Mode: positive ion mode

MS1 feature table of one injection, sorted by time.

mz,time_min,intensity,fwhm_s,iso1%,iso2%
112.964,8.55,1.5e1,12,-,-
171.995,8.55,1.4e1,4,-,-
111.522,8.56,1.4e1,16,-,-
139.998,8.58,1.6e1,4,-,-
282.914,8.60,6.1e0,3,-,-
131.972,8.60,6.1e0,6,-,-
110.519,8.60,5.1e0,4,-,-
115.968,8.61,2.2e1,5,-,-
112.521,8.62,9.1e0,20,-,-
165.976,8.62,6.1e0,4,-,-
259.898,8.63,6.1e0,6,-,-
142.968,8.63,1.4e1,4,-,-
114.076,8.65,6.1e0,3,-,-
101.507,8.66,7.1e0,4,-,-
155.001,8.68,3.8e1,11,-,-
143.963,8.68,1.8e1,9,-,-
185.984,8.68,1.6e1,5,-,-
102.011,8.68,6.5e0,7,-,-
142.959,8.69,1.1e1,4,-,-
145.966,8.73,1.0e1,5,-,-
145.937,8.74,8.1e0,4,-,-
201.014,8.75,2.8e1,14,-,-
102.092,8.75,1.9e1,22,-,-
159.967,8.75,1.3e1,4,-,-
115.964,8.76,2.2e1,8,-,-
111.989,8.77,2.1e1,3,-,-
101.510,8.77,6.1e0,5,-,-
241.893,8.78,2.6e1,9,-,-
139.989,8.78,2.3e1,3,-,-
185.987,8.79,1.9e1,4,-,-
114.079,8.79,6.1e0,8,-,-
467.280,8.79,6.1e0,5,-,-
101.068,8.80,5.1e0,5,-,-
158.009,8.81,1.8e1,5,-,-
142.967,8.82,1.4e1,7,-,-
125.973,8.82,1.0e1,4,-,-
100.011,8.82,6.1e0,5,-,-
228.195,8.83,7.1e0,5,-,-
159.976,8.85,1.2e1,4,-,-
223.993,8.85,5.4e0,4,-,-
112.521,8.85,9.1e0,12,-,-
110.521,8.85,7.1e0,12,-,-
115.966,8.86,2.1e1,6,-,-
171.995,8.87,1.5e1,9,-,-
149.953,8.87,7.1e0,3,-,-
111.521,8.88,1.8e1,18,-,-
186.959,8.89,3.3e1,4,-,-
111.983,8.89,2.1e1,7,-,-
185.987,8.89,1.6e1,8,-,-
147.976,8.89,6.1e0,3,-,-
155.003,8.90,4.0e1,3,-,-
139.991,8.90,2.8e1,13,-,-
155.979,8.90,7.1e0,3,-,-
113.018,8.90,1.4e1,16,-,-
182.984,8.91,2.9e1,7,-,-
112.961,8.92,1.5e1,6,-,-
184.987,8.93,1.5e1,4,-,-
153.988,8.93,7.1e0,3,-,-
128.956,8.95,4.7e1,15,-,-
101.512,8.96,5.9e0,6,-,-
388.188,8.97,4.6e1,5,-,-
172.000,8.97,1.5e1,8,-,-
288.292,8.97,8.1e0,4,-,-
130.969,8.98,5.0e1,44,-,-
137.987,8.98,9.2e0,4,-,-
176.975,8.98,5.1e0,5,-,-
121.068,8.99,1.4e1,5,-,-
466.227,8.99,1.4e1,9,-,-
474.253,9.00,2.2e1,6,-,-
281.115,9.00,8.1e0,3,-,-
247.018,9.00,5.1e0,3,-,-
128.952,9.01,4.2e1,5,-,-
201.008,9.01,2.4e1,6,-,-
115.963,9.01,2.1e1,3,-,-
186.960,9.01,4.1e1,13,-,-
159.964,9.01,1.1e1,7,-,-
147.070,9.01,6.1e0,4,-,-
117.933,9.01,6.1e0,5,-,-
155.002,9.02,3.5e1,10,-,-
165.988,9.02,1.0e1,3,-,-
117.961,9.02,6.1e0,5,-,-
102.031,9.04,9.1e0,5,-,-
369.175,9.05,6.3e0,4,-,-
101.508,9.05,6.1e0,7,-,-
409.161,9.06,2.5e1,4,-,-
143.969,9.07,2.1e1,5,-,-
142.991,9.07,7.1e0,4,-,-
156.964,9.07,6.8e0,4,-,-
114.971,9.07,1.2e1,4,-,-
111.982,9.08,2.4e1,4,-,-
126.962,9.09,6.1e0,3,-,-
105.071,9.10,2.2e1,9,-,-
130.013,9.10,1.0e1,8,-,-
102.015,9.10,7.1e0,4,-,-
128.956,9.11,4.3e1,10,-,-
130.006,9.11,1.3e1,6,-,-
165.988,9.11,7.1e0,5,-,-
369.173,9.11,7.1e0,4,-,-
102.127,9.12,7.1e0,3,-,-
117.937,9.12,7.1e0,8,-,-
110.527,9.13,6.1e0,5,-,-
259.891,9.13,6.1e0,4,-,-
115.969,9.14,2.6e1,7,-,-
102.094,9.14,2.1e1,9,-,-
158.005,9.14,1.6e1,12,-,-
111.523,9.16,1.6e1,13,-,-
466.233,9.16,1.5e1,7,-,-
420.239,9.16,6.1e0,6,-,-
113.015,9.17,9.8e0,7,-,-
143.049,9.17,6.1e0,3,-,-
128.953,9.17,3.8e1,7,-,-
117.969,9.17,8.4e0,8,-,-
102.034,9.17,6.4e0,4,-,-
140.999,9.18,9.6e0,5,-,-
139.990,9.19,3.3e1,7,-,-
114.966,9.19,1.1e1,3,-,-
121.068,9.20,1.5e1,8,-,-
267.121,9.23,1.0e1,6,-,-
100.018,9.23,9.1e0,6,-,-
169.981,9.23,1.9e1,7,-,-
486.111,9.23,1.0e1,7,-,-
366.049,9.23,8.1e0,5,-,-
155.003,9.24,3.3e1,5,-,-
409.168,9.25,2.5e1,6,-,-
143.963,9.25,2.4e1,6,-,-
156.002,9.25,9.1e0,6,-,-
241.887,9.26,2.3e1,3,-,-
475.264,9.26,8.5e0,5,-,-
425.145,9.26,6.1e0,3,-,-
433.254,9.27,2.8e1,5,-,-
111.984,9.27,1.9e1,24,-,-
281.106,9.27,6.1e0,5,-,-
101.072,9.28,1.1e1,5,-,-
159.965,9.30,1.1e1,6,-,-
128.955,9.31,5.0e1,23,-,-
101.012,9.31,6.1e0,7,-,-
241.891,9.32,1.8e1,4,-,-
114.975,9.32,1.4e1,3,-,-
142.963,9.32,1.0e1,4,-,-
102.508,9.32,6.1e0,7,-,-
115.966,9.33,2.2e1,11,-,-
125.966,9.33,6.1e0,4,-,-
154.998,9.34,3.5e1,4,-,-
158.007,9.34,1.5e1,4,-,-
102.091,9.34,2.0e1,14,-,-
112.962,9.34,1.4e1,6,-,-
148.975,9.35,5.6e0,4,-,-
169.984,9.37,1.1e1,5,-,-
141.002,9.37,9.2e0,4,-,-
100.508,9.39,3.2e1,7,-,-
139.993,9.39,2.4e1,7,-,-
100.013,9.39,1.0e1,7,-,-
185.989,9.40,1.8e1,6,-,-
139.958,9.40,8.1e0,5,-,-
112.521,9.41,1.0e1,6,-,-
145.923,9.41,6.1e0,7,-,-
142.977,9.42,1.3e1,5,-,-
117.961,9.43,1.2e1,4,-,-
110.521,9.45,1.0e1,6,-,-
114.073,9.45,6.1e0,4,-,-
114.976,9.45,1.0e1,7,-,-
137.995,9.45,8.1e0,3,-,-
102.096,9.46,1.5e1,9,-,-
101.508,9.47,5.4e0,6,-,-
169.981,9.48,1.5e1,5,-,-
140.993,9.48,1.1e1,6,-,-
110.020,9.49,3.7e1,70,-,-
201.011,9.50,2.3e1,9,-,-
182.984,9.50,2.8e1,9,-,-
171.994,9.51,1.3e1,8,-,-
111.981,9.52,2.5e1,6,-,-
144.984,9.53,9.1e0,5,-,-
102.035,9.53,7.5e0,5,-,-
102.091,9.54,1.6e1,7,-,-
114.972,9.54,1.4e1,3,-,-
101.071,9.55,7.1e0,5,-,-
241.891,9.56,2.2e1,9,-,-
159.973,9.56,1.7e1,6,-,-
258.899,9.56,1.1e1,8,-,-
102.012,9.56,7.1e0,2,-,-
111.519,9.57,2.1e1,10,-,-
185.987,9.57,1.3e1,4,-,-
184.990,9.58,1.6e1,7,-,-
130.972,9.59,3.6e1,3,-,-
138.982,9.59,7.1e0,4,-,-
117.964,9.61,1.1e1,7,-,-
236.944,9.61,9.1e0,6,-,-
153.991,9.61,6.1e0,5,-,-
112.966,9.62,1.4e1,16,-,-
100.510,9.63,2.9e1,72,-,-
186.961,9.64,4.1e1,5,-,-
153.986,9.64,8.1e0,3,-,-
139.991,9.65,2.6e1,7,-,-
140.958,9.65,7.1e0,5,-,-
113.018,9.67,1.7e1,8,-,-
100.016,9.67,1.0e1,4,-,-
149.961,9.69,6.1e0,9,-,-
142.965,9.70,1.6e1,6,-,-
185.990,9.70,1.2e1,5,-,-
139.988,9.71,2.8e1,4,-,-
